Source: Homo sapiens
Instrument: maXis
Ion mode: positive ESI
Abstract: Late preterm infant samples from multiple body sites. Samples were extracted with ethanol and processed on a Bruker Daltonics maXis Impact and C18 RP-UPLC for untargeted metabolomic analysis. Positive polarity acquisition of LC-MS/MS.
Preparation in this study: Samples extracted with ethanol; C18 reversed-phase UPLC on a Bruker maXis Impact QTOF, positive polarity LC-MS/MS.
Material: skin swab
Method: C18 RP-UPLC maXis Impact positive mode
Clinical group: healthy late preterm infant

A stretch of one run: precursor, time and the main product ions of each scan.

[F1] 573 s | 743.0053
[
97.0679  6
115.0758  13
117.0909  6
186.1226  7
389.2528  12
445.2807  9
447.2962  11
737.5024  6
740.5833  7
741.4966  7
743.0027  100
]

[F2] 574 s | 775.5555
[
115.0770  20
117.0923  71
157.1062  34
157.1207  38
175.1343  56
186.1259  28
233.1775  32
313.2026  32
331.2102  24
389.2555  83
390.2581  18
447.2997  100
448.3016  22
505.3394  86
506.3385  20
563.3787  74
564.3855  23
621.4238  65
622.4349  19
679.4670  56
680.4702  28
737.5133  34
]

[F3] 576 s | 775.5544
[
115.0765  44
117.0927  82
157.1064  40
157.1213  34
175.1351  76
186.1258  39
233.1740  36
313.2020  22
331.2147  35
389.2556  97
390.2541  26
445.2815  23
447.2973  100
448.2940  28
505.3393  98
506.3413  29
563.3813  86
621.4235  74
622.4274  29
679.4652  79
737.5095  45
738.5148  24
]

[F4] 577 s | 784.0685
[
117.0921  69
157.1077  41
186.1280  87
233.1782  45
244.1648  41
313.2004  48
331.2099  27
337.1067  52
389.2504  55
445.2769  31
447.2982  100
505.3395  78
561.3687  21
563.3795  75
564.3836  35
621.4229  80
622.4293  28
679.4645  79
680.4731  37
698.4556  20
737.5111  40
738.5067  21
]

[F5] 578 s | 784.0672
[
115.0768  39
117.0923  74
157.1071  36
157.1273  37
175.1324  46
186.1255  70
233.1796  29
331.2126  31
337.1070  30
389.2567  96
447.2638  28
447.2995  79
505.3418  100
506.3463  26
563.3830  56
621.4313  56
622.4322  38
679.4639  57
680.4652  30
725.5143  31
725.8276  34
737.5050  40
]

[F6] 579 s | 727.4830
[
108.0883  5
115.0781  8
117.0913  10
137.1080  8
157.1234  4
166.1295  7
175.1362  8
447.3004  8
704.4816  5
704.9845  4
725.5026  33
725.8356  34
727.4789  100
]

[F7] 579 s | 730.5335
[
87.0452  4
108.0879  8
115.0775  6
117.0931  13
137.1015  5
157.1257  5
175.1352  9
215.1519  4
233.1753  5
389.2564  7
505.3339  5
679.4740  6
704.9720  6
726.8241  4
727.4777  100
727.9764  61
728.4826  48
728.9731  15
]

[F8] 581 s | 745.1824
[
117.0930  9
337.1040  6
447.3120  5
505.3412  5
554.3927  5
742.4935  8
743.0002  7
745.1818  100
]

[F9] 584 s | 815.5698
[
117.0923  2
186.1270  2
233.1745  1
389.2540  2
447.2986  1
505.3372  2
563.3805  2
621.4203  2
679.4684  2
737.5060  1
795.5439  2
815.5669  100
]

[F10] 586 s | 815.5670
[
117.0909  1
157.1031  1
157.1256  1
175.1325  1
186.1256  2
233.1772  1
331.2159  1
337.1085  1
338.1101  1
389.2583  1
390.2577  1
447.2931  2
448.3077  1
505.3431  2
563.3804  1
621.4133  1
679.4602  1
680.4669  1
737.5056  1
738.5131  1
795.5423  1
815.5665  100
]

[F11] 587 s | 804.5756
[
115.0760  27
117.0926  73
157.1049  20
157.1234  23
175.1347  49
186.1266  21
233.1765  26
331.2117  25
389.2551  67
447.2987  100
448.2992  21
503.3232  21
505.3372  71
563.3815  57
564.3853  21
621.4260  65
622.4251  28
679.4695  64
680.4719  20
737.5068  48
745.1905  21
795.5488  35
]

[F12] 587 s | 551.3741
[
155.0777  6
174.0741  16
175.0942  5
232.1281  7
249.0691  12
261.1354  7
296.2647  7
551.3717  100
]

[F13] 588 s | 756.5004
[
337.1087  5
733.4984  11
733.9921  8
756.5001  100
]

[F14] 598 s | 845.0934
[
117.0918  2
157.1045  1
186.1254  2
337.1050  1
447.2937  3
505.3360  2
563.3864  2
621.4279  1
622.4263  1
679.4576  1
737.5079  1
738.5181  1
795.5688  1
843.5739  10
845.0901  100
]

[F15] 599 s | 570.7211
[
174.0716  8
183.0771  3
203.0945  4
232.1132  3
249.0648  4
251.0643  2
337.1103  2
380.7450  3
505.3363  2
568.4999  4
570.7225  100
]

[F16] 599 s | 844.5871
[
99.0823  1
117.0947  1
175.1335  1
215.1455  1
233.1782  1
244.1723  1
313.2050  1
331.2092  1
338.1048  1
389.2429  1
390.2612  1
447.2974  2
505.3474  1
563.3787  3
621.4296  2
679.4688  1
680.4753  1
737.5073  2
738.5132  1
796.5621  1
842.5693  1
844.5880  100
]

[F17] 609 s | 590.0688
[
174.0713  5
249.0648  3
261.1363  3
262.1375  2
481.2374  2
590.0692  100
]

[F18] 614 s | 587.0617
[
154.0596  30
155.0568  26
155.0843  27
174.0734  33
175.0686  26
203.0928  47
232.1140  61
233.1105  27
251.0574  30
261.1332  44
319.1771  25
389.2560  37
409.7711  25
438.8040  23
447.2945  58
448.3034  26
467.3236  28
481.2411  24
505.3347  45
539.2729  44
558.0183  100
563.3821  30
]

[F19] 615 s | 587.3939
[
155.0799  41
174.0718  66
175.0737  42
183.0773  32
203.0942  74
232.1107  66
233.1060  34
249.0651  36
261.1346  54
329.1814  36
389.2546  39
447.2957  88
505.3455  41
539.2802  34
558.0161  100
563.3786  32
583.4019  33
]

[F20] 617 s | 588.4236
[
155.0790  27
174.0698  30
203.0931  44
232.1135  58
389.2536  35
447.2961  34
558.0200  100
586.0497  44
]

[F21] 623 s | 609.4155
[
115.0767  1
117.0916  1
155.0796  2
174.0737  2
175.0706  1
175.1321  2
186.1244  1
203.0898  1
204.0901  1
232.1156  1
233.1066  1
262.1386  1
380.2438  1
389.2556  3
423.1952  1
438.2925  1
447.2928  2
481.2311  1
505.3390  2
563.3772  3
597.3154  1
609.4166  100
]

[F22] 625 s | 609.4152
[
117.0916  1
155.0788  1
174.0738  2
175.0750  1
175.1384  1
203.0895  1
232.1158  3
233.1120  1
233.1741  1
249.0659  1
261.1415  1
313.2023  1
331.2126  1
365.1593  1
371.2477  1
380.7532  1
389.2509  2
409.2654  2
438.3000  1
505.3416  2
563.3874  2
609.4157  100
]

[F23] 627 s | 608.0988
[
117.0934  29
155.0751  31
174.0723  100
175.0710  28
175.1347  36
186.1259  22
203.0954  54
204.0925  28
207.0152  25
232.1122  19
233.1119  21
261.1393  50
313.2051  24
363.1399  19
389.2526  70
410.2864  20
438.2855  25
447.2959  68
467.3135  38
496.3343  26
505.3498  33
563.3799  25
]

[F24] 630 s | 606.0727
[
117.0904  62
155.0790  68
157.1046  39
174.0718  74
203.0918  49
204.0998  33
261.1374  49
313.1989  62
371.2386  44
380.2510  88
380.7482  43
389.2512  100
409.2724  50
438.2932  63
438.8001  37
447.2989  88
448.2990  33
467.8199  73
468.3144  51
496.8354  37
505.3372  84
603.4059  35
]

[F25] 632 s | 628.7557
[
628.0906  24
628.4271  25
628.7638  100
629.0974  95
629.1560  5
]

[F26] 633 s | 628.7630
[
174.0724  3
286.8864  3
409.2691  3
505.3355  4
525.3529  4
563.3776  4
628.7612  100
]

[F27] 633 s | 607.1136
[
87.0465  57
99.0788  43
108.0907  29
115.0764  68
117.0918  100
118.0980  36
155.0802  38
157.1219  42
175.0653  28
175.1341  50
233.1810  31
447.2946  35
525.3535  29
563.3694  40
]

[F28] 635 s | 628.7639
[
117.0932  2
155.0849  2
174.0678  1
203.0958  3
204.0912  1
232.1131  2
249.0627  1
261.1372  1
286.8892  1
313.1992  2
371.2415  2
389.2628  1
409.2632  2
438.2831  2
438.7950  1
447.2947  3
467.3031  2
505.3362  2
525.8550  1
563.3881  2
621.4197  3
628.7626  100
]

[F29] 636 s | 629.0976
[
87.0437  1
117.0914  2
203.0934  1
233.1162  1
249.0623  1
286.8885  1
313.2015  1
371.2380  1
380.2488  2
380.7539  1
389.2562  2
409.2711  1
409.7707  1
438.2773  1
447.2956  3
467.3110  2
496.3247  1
505.3409  2
563.3793  2
621.4232  2
622.4252  1
629.0963  100
]

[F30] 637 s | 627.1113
[
174.0692  7
175.1318  5
186.1236  4
203.0939  7
232.1143  5
233.1148  5
261.1367  5
380.2466  5
389.2507  6
438.2880  6
447.2925  8
467.8101  6
479.9949  6
505.3357  6
542.0079  8
560.0250  6
563.3791  8
621.4191  9
623.0351  12
624.0363  100
624.3834  8
625.0381  15
]

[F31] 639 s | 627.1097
[
174.0751  7
175.0702  6
232.1120  10
261.1387  6
313.2013  7
380.2484  10
389.2549  17
409.2698  9
409.7629  8
438.2892  7
447.2928  18
467.3096  6
496.3350  7
505.3394  12
542.0147  9
563.3801  12
621.4181  15
622.4283  8
623.0382  8
624.0383  100
624.3802  7
625.0460  14
]

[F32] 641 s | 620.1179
[
287.9479  4
331.9557  7
351.9605  7
353.9578  5
380.2509  5
389.2511  5
393.9723  19
409.2691  6
413.9790  12
415.9742  13
438.2913  8
447.2953  6
455.9898  17
457.9852  5
467.3120  5
475.9960  19
477.9923  37
478.9902  4
496.3332  5
540.0091  100
541.0118  10
558.0193  35
]

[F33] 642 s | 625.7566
[
393.9727  5
413.9788  3
415.9748  3
475.9945  4
477.9920  7
478.9946  3
540.0088  18
541.0108  8
558.0200  6
622.0321  95
623.0351  100
624.0359  18
]

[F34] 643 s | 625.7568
[
331.9541  3
351.9627  3
393.9738  5
413.9811  4
415.9796  4
455.9902  4
475.9978  4
477.9909  7
478.9944  4
540.0100  16
541.0139  9
558.0197  5
559.0213  4
622.0320  92
623.0359  100
624.0390  16
]

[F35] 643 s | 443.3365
[
133.9757  5
287.1039  5
341.1985  5
389.1545  5
441.3266  7
443.3383  100
]

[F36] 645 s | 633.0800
[
115.0755  5
117.0924  5
174.0705  5
186.1249  5
252.8583  5
261.1538  4
268.8720  5
286.8848  13
288.8821  7
389.2480  5
447.3035  5
503.3344  4
505.3370  7
563.3918  4
621.4295  5
628.7720  7
629.0989  15
629.4286  85
629.7652  100
630.1017  43
630.4292  10
631.4476  4
]

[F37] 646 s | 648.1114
[
337.1078  64
338.1119  10
409.2709  5
429.2869  4
467.3060  4
496.3333  4
505.3384  3
648.1096  100
]

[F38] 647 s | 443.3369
[
389.1743  5
441.3198  8
443.3378  100
]

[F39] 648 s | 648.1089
[
117.0930  2
159.1370  2
174.0719  2
186.1244  3
203.0901  3
331.2139  2
337.1085  39
338.1133  4
351.2310  3
389.2502  4
409.2732  4
438.2864  2
438.7946  2
447.2936  4
467.3082  3
467.8057  2
505.3357  3
554.8763  3
563.3796  3
564.3723  2
621.4094  4
648.1084  100
]

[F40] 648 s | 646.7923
[
115.0780  10
203.0927  14
261.1354  10
290.1502  13
313.2016  11
337.1053  100
380.7417  11
389.2489  14
409.2695  33
409.7738  10
437.2825  13
438.2904  17
447.2966  36
467.3077  19
468.3256  12
496.3302  22
503.3233  9
505.3251  19
506.3416  17
525.3564  10
563.3884  14
621.4145  18
]

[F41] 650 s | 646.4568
[
99.0797  25
117.0908  57
155.0805  27
157.1028  27
174.0707  31
203.0928  29
232.1138  33
337.1044  88
351.2247  41
371.2430  42
380.2459  48
389.2549  61
409.2681  58
438.2882  24
447.2988  100
467.3103  65
467.8089  27
505.3401  58
524.3486  24
545.3712  30
563.3818  46
621.4207  77
]

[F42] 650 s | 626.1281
[
541.0135  9
559.0203  3
622.0303  11
623.0353  100
624.0377  21
]

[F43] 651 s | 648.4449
[
117.0922  2
175.1305  1
203.0942  1
255.1590  1
331.2109  1
337.1043  12
338.1074  2
380.2491  1
389.2513  3
390.2603  1
409.2666  3
438.2881  3
447.2990  4
467.3131  2
496.3324  2
496.8376  1
505.3418  2
525.3493  1
563.3770  2
621.4128  2
622.4246  1
648.4428  100
]

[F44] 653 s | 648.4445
[
117.0914  1
157.1014  1
313.2017  2
337.1071  8
351.2256  1
371.2429  1
380.2533  2
389.2556  2
409.2692  2
409.7692  1
438.2884  3
438.7908  2
447.2948  4
467.3102  2
467.8062  1
496.3346  2
505.3364  2
525.3503  2
554.3771  2
563.3797  2
621.4195  2
648.4441  100
]

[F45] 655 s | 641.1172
[
117.0922  45
175.1329  34
186.1257  37
313.2011  37
351.2276  36
371.2434  47
380.2475  71
389.2552  67
409.2712  75
409.7710  36
438.2913  97
438.7939  56
447.2950  100
448.3001  29
467.3101  80
467.8140  34
496.3299  31
496.8336  31
505.3357  51
525.3555  38
563.3774  40
621.4208  35
]

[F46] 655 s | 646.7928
[
117.0915  46
155.0804  31
174.0725  42
175.1344  42
232.1154  30
313.1994  39
331.2174  25
337.1057  76
351.2280  38
380.2462  45
380.7474  25
389.2555  44
409.2703  61
409.7706  26
438.2860  56
438.7927  26
447.2967  89
467.3127  39
496.3307  40
505.3371  100
563.3822  68
621.4235  75
]

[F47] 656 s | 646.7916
[
175.1350  38
186.1246  59
203.0933  35
204.0923  38
261.1324  33
337.1051  94
342.2242  39
351.2244  44
371.2418  36
380.2480  43
389.2532  63
409.2701  74
409.7752  40
438.2885  73
447.2935  100
467.3101  65
467.8205  42
496.3333  66
505.3341  87
563.3760  84
564.3831  32
621.4245  64
]

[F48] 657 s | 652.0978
[
337.1071  26
338.1093  5
648.1105  8
648.4443  85
648.7785  100
649.1110  61
649.4459  18
649.7798  6
]

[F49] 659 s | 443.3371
[
179.0690  5
441.3160  8
443.3374  100
]

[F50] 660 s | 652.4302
[
87.0448  3
117.0937  4
261.1289  3
337.1063  64
338.1071  11
339.1133  3
365.1521  4
505.3368  3
563.3683  3
621.4196  3
648.1292  5
648.4432  11
648.7815  85
649.1122  100
649.4447  48
649.7842  8
650.1157  8
]

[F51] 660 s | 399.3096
[
115.9640  5
116.9730  6
133.9744  7
396.4240  23
397.4248  12
399.3096  100
]

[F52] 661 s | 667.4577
[
115.0772  3
203.0992  4
409.2709  7
438.7936  5
447.2938  4
467.3158  4
496.8448  4
503.3213  4
505.3458  4
525.3493  4
621.4221  4
622.4174  4
667.4551  100
]

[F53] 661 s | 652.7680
[
108.0869  5
117.0936  4
157.1250  4
337.1047  100
338.1084  19
339.1074  4
389.2461  4
447.2943  4
505.3339  3
621.4193  6
648.4357  4
648.7756  8
649.1124  35
649.4445  24
649.7853  10
650.1057  4
]

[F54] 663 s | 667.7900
[
99.0823  2
117.0903  3
174.0686  2
232.1147  2
331.2092  2
380.2497  2
389.2520  3
409.2651  5
409.7684  2
438.2915  4
439.2927  1
445.2752  2
447.2902  3
467.3079  2
467.8106  2
496.3476  2
496.8403  2
505.3318  4
554.8694  2
563.3810  3
621.4209  2
667.7913  100
]

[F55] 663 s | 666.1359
[
115.0776  29
117.0925  28
232.1133  47
313.1949  36
342.2223  51
351.2279  45
380.2556  40
380.7536  41
389.2533  46
408.7606  29
409.2633  73
409.7673  41
438.2990  52
438.7887  61
447.2964  55
467.3123  45
496.3288  61
496.8336  29
505.3357  62
563.3779  100
621.4206  59
663.4663  44
]

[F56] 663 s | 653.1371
[
81.0299  4
99.0801  4
108.0878  11
115.0743  5
117.0929  7
157.1246  8
166.1286  5
175.1322  5
233.1754  4
249.0679  4
337.1071  100
338.1097  16
447.2972  7
505.3344  6
563.3736  6
621.4232  5
649.4472  4
649.7715  4
650.4517  4
]

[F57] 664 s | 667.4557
[
117.0923  2
155.0763  2
174.0720  2
232.1150  2
313.2006  2
342.2215  2
351.2285  2
371.2447  2
380.2454  3
389.2512  3
409.2678  4
409.7652  2
438.2867  3
438.7931  3
447.2910  5
467.3128  4
496.3353  3
505.3390  3
525.3564  2
563.3798  3
621.4301  4
667.4567  100
]

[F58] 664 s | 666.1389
[
117.0912  40
157.1052  46
186.1259  54
350.2247  37
351.2227  48
380.2495  80
389.2544  64
409.2705  52
409.7724  87
438.2906  95
438.7905  61
447.2955  82
448.2936  40
467.3098  62
467.8082  64
496.3277  58
503.3316  36
505.3323  100
525.3489  80
554.3782  40
563.3829  59
621.4176  55
]

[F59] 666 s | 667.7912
[
117.0918  2
175.1336  1
186.1251  2
232.1146  2
342.7222  1
351.2289  2
380.2505  1
389.2522  3
409.2704  5
409.7704  2
438.2862  2
438.7915  2
447.2947  4
448.2933  2
467.3118  4
467.8124  2
505.3410  3
525.3534  2
554.8773  2
563.3773  4
621.4225  3
667.7917  100
]

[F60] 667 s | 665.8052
[
117.0927  59
215.1436  37
232.1165  36
313.1952  38
351.2292  35
380.2481  63
380.7441  40
389.2537  67
409.2684  91
438.2895  98
438.7900  45
447.2970  100
467.3107  54
496.3321  59
496.8317  39
505.3382  91
525.3524  40
525.8544  42
554.3750  38
563.3807  70
621.4233  69
622.4236  32
]
